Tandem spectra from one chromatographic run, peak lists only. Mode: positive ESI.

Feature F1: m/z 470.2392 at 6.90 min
M/Z | int
:-: | :-:
95.0492 | 48
109.0651 | 48
119.0857 | 57
133.1011 | 50
135.0806 | 46
173.0965 | 49
184.0735 | 49
189.0916 | 48
281.0814 | 91
283.1335 | 50
293.0810 | 45
297.1490 | 52
315.1595 | 54
339.1594 | 50
357.1328 | 51
357.1703 | 68
371.1854 | 53
375.1392 | 50
375.1850 | 71
385.1653 | 63
389.1994 | 63
393.1943 | 63
399.1785 | 59
403.1784 | 79
407.1611 | 46
417.1926 | 100
435.1596 | 63
435.2095 | 94

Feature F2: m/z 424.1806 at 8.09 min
M/Z | int
:-: | :-:
81.0701 | 5
91.0544 | 7
93.0700 | 6
105.0700 | 6
107.0856 | 5
117.0698 | 6
119.0857 | 9
131.0857 | 6
133.1011 | 6
135.0804 | 5
143.0857 | 6
145.1014 | 5
157.1015 | 6
158.0966 | 8
159.1171 | 6
209.1339 | 6
329.1756 | 7
343.1916 | 6
347.1871 | 6
357.1699 | 8
361.2036 | 6
371.1857 | 7
375.1818 | 8
388.2049 | 9
389.1971 | 15
392.2585 | 5
407.2117 | 9
424.1812 | 100

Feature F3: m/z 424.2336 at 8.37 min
M/Z | int
:-: | :-:
93.0700 | 41
95.0856 | 37
107.0856 | 48
119.0856 | 54
121.1014 | 40
131.0857 | 34
133.1014 | 40
145.1014 | 42
157.1014 | 42
159.1172 | 38
161.0964 | 40
165.0914 | 45
169.1224 | 33
175.1122 | 42
255.1392 | 34
311.1641 | 36
329.1753 | 54
343.1913 | 42
347.1863 | 40
357.1697 | 66
361.2015 | 48
371.1838 | 48
371.2263 | 35
375.1805 | 70
389.1964 | 100
389.2345 | 38
392.2171 | 70
407.2093 | 65

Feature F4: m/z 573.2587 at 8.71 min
M/Z | int
:-: | :-:
79.0543 | 6
81.0701 | 9
91.0543 | 8
93.0699 | 11
95.0492 | 10
95.0854 | 6
99.0441 | 6
105.0699 | 7
107.0855 | 10
109.0649 | 8
109.1012 | 6
117.0545 | 7
117.0698 | 6
125.0961 | 7
131.0849 | 6
133.1012 | 6
135.0805 | 6
145.1013 | 6
149.0964 | 6
157.1222 | 5
161.0963 | 7
167.0705 | 6
170.1537 | 8
173.0960 | 7
189.0905 | 5
307.1076 | 6
435.1909 | 10
573.2588 | 100

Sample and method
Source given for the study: Ocean Environmental Samples
Mass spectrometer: Q Exactive
This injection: method: Q Exactive
Project: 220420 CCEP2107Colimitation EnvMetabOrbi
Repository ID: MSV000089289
